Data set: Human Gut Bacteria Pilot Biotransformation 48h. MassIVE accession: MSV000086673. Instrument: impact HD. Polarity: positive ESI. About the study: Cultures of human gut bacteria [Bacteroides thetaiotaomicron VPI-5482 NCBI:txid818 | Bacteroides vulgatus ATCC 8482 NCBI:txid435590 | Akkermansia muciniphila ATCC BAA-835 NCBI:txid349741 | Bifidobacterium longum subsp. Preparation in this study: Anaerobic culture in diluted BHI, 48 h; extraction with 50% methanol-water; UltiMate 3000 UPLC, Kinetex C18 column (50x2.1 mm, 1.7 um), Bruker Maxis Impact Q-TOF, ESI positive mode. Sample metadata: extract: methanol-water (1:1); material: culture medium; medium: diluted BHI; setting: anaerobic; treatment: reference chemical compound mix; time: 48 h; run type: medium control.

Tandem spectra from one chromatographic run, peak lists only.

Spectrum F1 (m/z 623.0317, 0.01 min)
MZ | rel. int.
289.941 | 6
331.954 | 8
351.960 | 7
393.970 | 17
413.977 | 11
415.974 | 11
455.988 | 17
457.983 | 6
475.992 | 18
477.989 | 37
540.006 | 91
541.010 | 10
558.017 | 32
623.032 | 100

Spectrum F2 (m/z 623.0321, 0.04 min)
MZ | rel. int.
289.943 | 6
331.954 | 10
351.960 | 7
393.970 | 17
413.978 | 12
415.972 | 13
455.987 | 16
457.982 | 6
475.993 | 22
477.989 | 35
540.006 | 100
541.006 | 10
558.017 | 35
623.033 | 98

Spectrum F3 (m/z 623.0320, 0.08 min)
MZ | rel. int.
289.944 | 7
331.954 | 10
351.960 | 8
393.970 | 20
413.976 | 14
415.973 | 13
455.986 | 17
457.984 | 6
475.994 | 24
477.990 | 39
540.007 | 97
541.009 | 10
558.016 | 37
623.033 | 100

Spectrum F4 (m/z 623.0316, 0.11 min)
MZ | rel. int.
289.943 | 6
331.954 | 11
351.959 | 7
353.956 | 5
393.971 | 20
413.978 | 13
415.972 | 14
455.986 | 17
475.994 | 23
477.989 | 40
540.007 | 93
541.008 | 10
558.017 | 31
623.032 | 100

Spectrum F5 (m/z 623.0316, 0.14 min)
MZ | rel. int.
289.944 | 8
331.953 | 12
351.961 | 7
393.970 | 18
413.976 | 14
415.972 | 15
455.987 | 19
457.984 | 6
475.994 | 25
477.989 | 38
540.006 | 100
541.009 | 11
558.017 | 32
623.032 | 100

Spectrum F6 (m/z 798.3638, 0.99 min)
MZ | rel. int.
155.081 | 10
187.107 | 8
244.130 | 8
268.130 | 8
357.178 | 17
414.201 | 7
424.183 | 7
442.193 | 17
454.230 | 100
455.233 | 23
511.251 | 27
512.253 | 7
612.272 | 16
798.363 | 80

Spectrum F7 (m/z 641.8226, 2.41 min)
MZ | rel. int.
217.118 | 38
235.119 | 6
269.107 | 19
314.172 | 100
315.175 | 17
363.179 | 10
380.173 | 16
380.674 | 8
397.166 | 14
485.242 | 11
485.743 | 6
573.315 | 8
631.279 | 5
641.824 | 13

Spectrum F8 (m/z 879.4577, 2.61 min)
MZ | rel. int.
155.081 | 9
268.129 | 6
325.151 | 5
341.219 | 6
357.178 | 14
426.235 | 5
454.231 | 98
455.233 | 22
511.252 | 50
512.255 | 14
523.288 | 12
693.358 | 8
721.389 | 13
879.458 | 100

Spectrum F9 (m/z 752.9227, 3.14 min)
MZ | rel. int.
215.139 | 72
217.134 | 12
226.119 | 12
227.103 | 16
229.155 | 12
316.186 | 12
340.162 | 23
344.182 | 100
453.246 | 27
588.303 | 52
635.351 | 12
638.351 | 18
653.362 | 35
654.365 | 14

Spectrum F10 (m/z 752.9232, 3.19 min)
MZ | rel. int.
215.139 | 100
216.142 | 12
226.119 | 16
316.188 | 17
340.163 | 31
344.182 | 32
425.252 | 11
453.246 | 34
588.303 | 16
635.353 | 15
636.344 | 11
638.351 | 24
653.363 | 39
654.365 | 16

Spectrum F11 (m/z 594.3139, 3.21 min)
MZ | rel. int.
70.066 | 11
86.097 | 9
120.080 | 9
183.149 | 7
215.139 | 7
229.155 | 12
245.113 | 100
246.116 | 12
307.165 | 8
342.182 | 22
343.185 | 8
455.265 | 23
583.325 | 29
584.328 | 11

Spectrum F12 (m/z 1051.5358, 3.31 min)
MZ | rel. int.
229.155 | 16
341.151 | 11
343.166 | 9
371.161 | 20
383.230 | 100
384.233 | 20
585.272 | 15
615.283 | 21
616.286 | 8
627.351 | 51
628.354 | 18
967.495 | 12
997.505 | 16
998.508 | 9

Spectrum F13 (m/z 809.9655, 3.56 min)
MZ | rel. int.
195.113 | 2
197.130 | 2
200.141 | 4
228.136 | 2
229.156 | 3
263.140 | 23
264.142 | 4
308.197 | 2
360.192 | 100
361.197 | 23
362.198 | 4
459.260 | 5
537.304 | 2
638.352 | 5

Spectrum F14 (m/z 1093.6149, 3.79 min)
MZ | rel. int.
227.104 | 17
245.113 | 8
342.177 | 5
344.182 | 100
345.186 | 16
455.260 | 7
472.240 | 9
583.324 | 26
584.332 | 10
585.332 | 6
594.322 | 6
926.494 | 35
927.506 | 17
1032.606 | 9

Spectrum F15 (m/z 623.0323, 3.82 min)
MZ | rel. int.
229.154 | 8
289.943 | 6
331.954 | 12
393.970 | 14
413.976 | 12
415.974 | 13
455.986 | 17
457.986 | 7
475.995 | 20
477.988 | 41
540.006 | 100
541.009 | 10
558.016 | 35
623.031 | 99

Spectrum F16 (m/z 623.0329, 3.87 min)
MZ | rel. int.
289.945 | 6
331.954 | 9
351.960 | 9
373.963 | 7
393.971 | 16
413.977 | 16
415.972 | 15
455.988 | 16
475.993 | 19
477.990 | 36
540.006 | 91
541.009 | 11
558.017 | 35
623.033 | 100

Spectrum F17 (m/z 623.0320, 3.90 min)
MZ | rel. int.
331.953 | 10
351.959 | 9
393.972 | 20
413.977 | 12
415.971 | 13
455.988 | 15
457.984 | 5
475.992 | 18
477.989 | 36
540.006 | 100
541.006 | 13
558.016 | 33
559.020 | 5
623.032 | 100

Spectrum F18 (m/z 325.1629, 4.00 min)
MZ | rel. int.
84.080 | 6
110.070 | 13
120.084 | 9
163.080 | 7
165.100 | 7
167.060 | 10
183.055 | 6
183.117 | 5
185.073 | 41
186.933 | 8
195.089 | 5
213.064 | 15
323.148 | 15
325.161 | 100

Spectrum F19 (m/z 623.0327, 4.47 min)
MZ | rel. int.
289.944 | 6
331.953 | 11
351.961 | 8
393.971 | 16
413.979 | 13
415.972 | 13
455.988 | 15
457.984 | 6
475.994 | 20
477.991 | 31
540.006 | 93
541.010 | 9
558.018 | 34
623.032 | 100

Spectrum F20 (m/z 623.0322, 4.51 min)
MZ | rel. int.
331.954 | 5
351.957 | 8
393.972 | 16
413.978 | 12
415.973 | 14
437.190 | 7
455.987 | 18
457.979 | 5
475.994 | 20
477.989 | 34
540.006 | 97
541.007 | 8
558.015 | 34
623.032 | 100

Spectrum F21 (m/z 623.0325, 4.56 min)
MZ | rel. int.
331.953 | 10
351.960 | 8
393.971 | 16
413.977 | 13
415.973 | 15
455.988 | 17
457.985 | 5
475.993 | 17
477.990 | 34
478.991 | 5
540.006 | 87
541.009 | 10
558.017 | 33
623.032 | 100

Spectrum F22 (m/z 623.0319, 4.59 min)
MZ | rel. int.
289.943 | 7
331.954 | 10
351.961 | 6
393.971 | 17
413.978 | 10
415.973 | 13
455.988 | 19
457.983 | 6
475.995 | 17
477.989 | 41
540.006 | 91
541.007 | 10
558.016 | 36
623.033 | 100

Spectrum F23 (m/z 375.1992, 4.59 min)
MZ | rel. int.
135.118 | 7
161.134 | 6
179.051 | 6
193.120 | 6
211.077 | 24
302.137 | 7
319.134 | 14
320.136 | 6
343.175 | 30
344.179 | 9
357.277 | 16
358.197 | 100
359.197 | 19
375.199 | 79

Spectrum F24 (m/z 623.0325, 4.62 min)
MZ | rel. int.
289.945 | 6
331.954 | 9
351.960 | 8
393.970 | 21
413.977 | 18
415.974 | 16
455.988 | 17
457.983 | 7
475.994 | 25
477.990 | 34
540.006 | 100
541.009 | 9
558.017 | 32
623.032 | 92

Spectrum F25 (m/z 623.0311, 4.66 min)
MZ | rel. int.
289.943 | 5
331.956 | 11
337.107 | 5
351.960 | 7
393.973 | 16
413.978 | 11
415.971 | 14
455.988 | 11
475.996 | 19
477.989 | 39
540.005 | 89
541.008 | 10
558.018 | 30
623.032 | 100

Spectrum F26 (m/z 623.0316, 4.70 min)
MZ | rel. int.
289.943 | 7
331.953 | 10
351.960 | 6
393.970 | 22
413.979 | 10
415.972 | 13
455.987 | 17
457.981 | 6
475.993 | 17
477.990 | 35
540.007 | 91
541.009 | 10
558.017 | 32
623.031 | 100

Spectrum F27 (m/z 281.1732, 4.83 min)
MZ | rel. int.
101.948 | 6
107.088 | 7
121.030 | 11
149.023 | 100
167.035 | 5
200.202 | 15
201.205 | 11

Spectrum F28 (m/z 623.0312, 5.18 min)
MZ | rel. int.
289.944 | 6
331.955 | 7
351.959 | 10
393.970 | 18
413.976 | 12
415.971 | 18
455.985 | 15
457.985 | 5
475.993 | 26
477.990 | 38
540.007 | 95
541.008 | 12
558.016 | 39
623.033 | 100

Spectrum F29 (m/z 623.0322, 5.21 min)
MZ | rel. int.
289.944 | 7
331.954 | 10
351.962 | 6
353.956 | 6
393.970 | 19
413.978 | 16
415.973 | 14
455.986 | 15
475.993 | 21
477.989 | 36
540.006 | 95
541.010 | 11
558.017 | 38
623.033 | 100

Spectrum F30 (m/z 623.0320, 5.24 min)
MZ | rel. int.
331.953 | 8
351.961 | 8
353.955 | 6
393.970 | 21
413.976 | 14
415.972 | 17
455.986 | 17
457.985 | 7
475.996 | 22
477.988 | 33
540.006 | 98
541.009 | 10
558.016 | 37
623.032 | 100

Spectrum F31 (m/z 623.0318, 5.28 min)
MZ | rel. int.
331.953 | 11
351.959 | 7
353.957 | 7
393.971 | 17
413.976 | 14
415.973 | 14
455.987 | 18
457.982 | 6
475.993 | 24
477.990 | 38
540.006 | 98
541.012 | 9
558.016 | 32
623.032 | 100

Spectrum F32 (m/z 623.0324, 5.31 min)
MZ | rel. int.
331.952 | 10
351.958 | 9
353.955 | 7
373.965 | 6
393.970 | 18
413.978 | 13
415.971 | 14
455.989 | 18
475.994 | 21
477.989 | 40
540.006 | 92
541.007 | 9
558.018 | 32
623.033 | 100

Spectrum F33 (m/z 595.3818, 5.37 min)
MZ | rel. int.
107.967 | 1
127.035 | 1
331.177 | 1
509.274 | 1
595.381 | 100

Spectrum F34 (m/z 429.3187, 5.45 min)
MZ | rel. int.
261.129 | 1
324.326 | 30
325.326 | 6
427.207 | 2
429.319 | 100

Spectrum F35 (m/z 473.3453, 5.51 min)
MZ | rel. int.
229.163 | 5
251.047 | 20
252.052 | 6
307.110 | 17
321.239 | 3
363.176 | 6
364.171 | 3
473.345 | 100

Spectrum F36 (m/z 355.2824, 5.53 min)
MZ | rel. int.
139.022 | 5
343.173 | 11
344.172 | 9
353.161 | 16
355.282 | 100

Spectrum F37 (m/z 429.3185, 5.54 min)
MZ | rel. int.
137.095 | 4
176.074 | 4
324.331 | 15
325.323 | 8
429.318 | 100

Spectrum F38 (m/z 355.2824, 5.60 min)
MZ | rel. int.
147.082 | 6
234.038 | 5
343.174 | 11
353.159 | 25
355.283 | 100

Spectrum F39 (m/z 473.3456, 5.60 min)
MZ | rel. int.
229.152 | 2
251.046 | 27
252.050 | 2
261.112 | 2
307.112 | 27
308.114 | 6
363.175 | 18
364.178 | 5
419.231 | 2
473.345 | 100

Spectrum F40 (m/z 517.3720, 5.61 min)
MZ | rel. int.
107.965 | 6
233.083 | 4
363.169 | 4
517.373 | 100

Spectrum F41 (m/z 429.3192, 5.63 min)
MZ | rel. int.
107.966 | 3
261.130 | 4
324.329 | 16
325.330 | 5
343.228 | 3
429.320 | 100

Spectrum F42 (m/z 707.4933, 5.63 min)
MZ | rel. int.
107.966 | 3
176.077 | 1
277.920 | 1
519.249 | 1
620.316 | 1
707.492 | 100

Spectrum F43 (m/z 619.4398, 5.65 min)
MZ | rel. int.
289.945 | 3
331.955 | 5
351.960 | 4
393.970 | 12
413.976 | 6
415.973 | 6
455.988 | 9
457.983 | 4
475.994 | 11
477.990 | 20
540.004 | 45
541.009 | 4
558.017 | 18
619.439 | 100

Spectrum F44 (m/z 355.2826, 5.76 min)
MZ | rel. int.
91.054 | 5
123.117 | 4
353.161 | 14
355.283 | 100

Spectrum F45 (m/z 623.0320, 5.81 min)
MZ | rel. int.
331.956 | 8
351.961 | 9
393.971 | 20
413.976 | 11
415.970 | 11
455.987 | 19
475.992 | 18
477.990 | 41
540.007 | 97
541.009 | 9
558.017 | 34
619.437 | 8
620.442 | 10
623.032 | 100

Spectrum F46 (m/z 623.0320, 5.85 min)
MZ | rel. int.
331.955 | 8
351.962 | 8
393.969 | 21
413.976 | 11
415.972 | 13
455.987 | 13
457.984 | 7
475.995 | 22
477.989 | 33
478.990 | 6
540.006 | 96
541.008 | 11
558.019 | 32
623.032 | 100

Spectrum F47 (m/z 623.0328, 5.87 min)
MZ | rel. int.
289.944 | 6
331.955 | 13
351.961 | 8
353.956 | 5
393.970 | 20
413.978 | 13
415.971 | 15
455.988 | 17
475.992 | 25
477.989 | 33
540.006 | 100
541.010 | 12
558.016 | 32
623.032 | 93

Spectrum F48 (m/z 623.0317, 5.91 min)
MZ | rel. int.
289.944 | 6
331.951 | 10
351.958 | 6
393.971 | 15
413.976 | 14
415.973 | 13
455.987 | 14
475.995 | 20
477.988 | 40
540.005 | 84
541.008 | 10
558.017 | 32
623.032 | 100

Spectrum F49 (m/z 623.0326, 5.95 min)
MZ | rel. int.
289.945 | 6
331.954 | 10
351.961 | 8
393.973 | 12
413.976 | 12
415.973 | 12
455.989 | 15
457.981 | 6
475.995 | 19
477.988 | 33
540.006 | 97
541.010 | 13
558.016 | 40
623.032 | 100

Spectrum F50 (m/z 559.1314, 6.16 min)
MZ | rel. int.
92.062 | 5
107.963 | 5
223.068 | 7
225.060 | 5
285.012 | 8
286.010 | 7
287.010 | 10
299.062 | 7
301.067 | 7
301.214 | 18
355.076 | 5
357.075 | 10
519.254 | 7
559.132 | 100

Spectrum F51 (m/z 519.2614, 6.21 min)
MZ | rel. int.
519.262 | 100
519.659 | 3

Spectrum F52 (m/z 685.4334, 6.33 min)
MZ | rel. int.
162.049 | 6
283.113 | 6
359.953 | 5
519.264 | 6
622.041 | 13
685.434 | 100

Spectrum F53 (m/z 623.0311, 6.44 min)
MZ | rel. int.
289.943 | 7
331.953 | 10
351.958 | 8
393.969 | 18
413.976 | 11
415.971 | 16
455.990 | 18
457.986 | 5
475.997 | 26
477.989 | 40
540.006 | 94
541.007 | 12
558.016 | 38
623.032 | 100

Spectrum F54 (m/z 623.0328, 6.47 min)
MZ | rel. int.
289.941 | 6
331.954 | 13
351.958 | 6
393.971 | 18
413.975 | 16
415.972 | 16
455.988 | 16
457.983 | 8
475.993 | 22
477.989 | 34
540.005 | 100
541.007 | 12
558.015 | 28
623.032 | 95

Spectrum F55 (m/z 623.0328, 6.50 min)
MZ | rel. int.
289.941 | 7
331.953 | 7
351.961 | 8
393.970 | 19
395.965 | 5
413.979 | 13
415.971 | 11
455.986 | 14
475.992 | 17
477.988 | 35
540.007 | 81
541.009 | 9
558.017 | 35
623.032 | 100

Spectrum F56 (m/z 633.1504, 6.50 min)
MZ | rel. int.
75.044 | 3
107.964 | 6
196.991 | 3
223.064 | 6
285.014 | 5
287.008 | 6
300.061 | 4
301.062 | 5
355.065 | 5
356.073 | 4
357.068 | 13
357.144 | 3
361.026 | 6
633.150 | 100

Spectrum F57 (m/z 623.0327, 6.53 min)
MZ | rel. int.
291.939 | 6
331.955 | 11
351.961 | 5
353.956 | 7
393.972 | 16
413.975 | 11
415.971 | 10
455.987 | 13
475.994 | 17
477.990 | 31
540.007 | 77
541.010 | 9
558.016 | 37
623.033 | 100

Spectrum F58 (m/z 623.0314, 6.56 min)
MZ | rel. int.
289.944 | 7
291.940 | 5
331.954 | 7
351.959 | 7
393.971 | 17
413.976 | 14
415.971 | 15
455.986 | 19
475.992 | 18
477.989 | 39
540.006 | 95
541.008 | 10
558.016 | 34
623.032 | 100

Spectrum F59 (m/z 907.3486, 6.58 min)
MZ | rel. int.
107.968 | 2
124.086 | 3
247.172 | 2
886.373 | 2
907.352 | 100

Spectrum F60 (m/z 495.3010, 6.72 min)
MZ | rel. int.
107.967 | 2
123.043 | 3
176.068 | 3
184.889 | 3
363.167 | 3
441.216 | 4
493.449 | 2
495.300 | 100
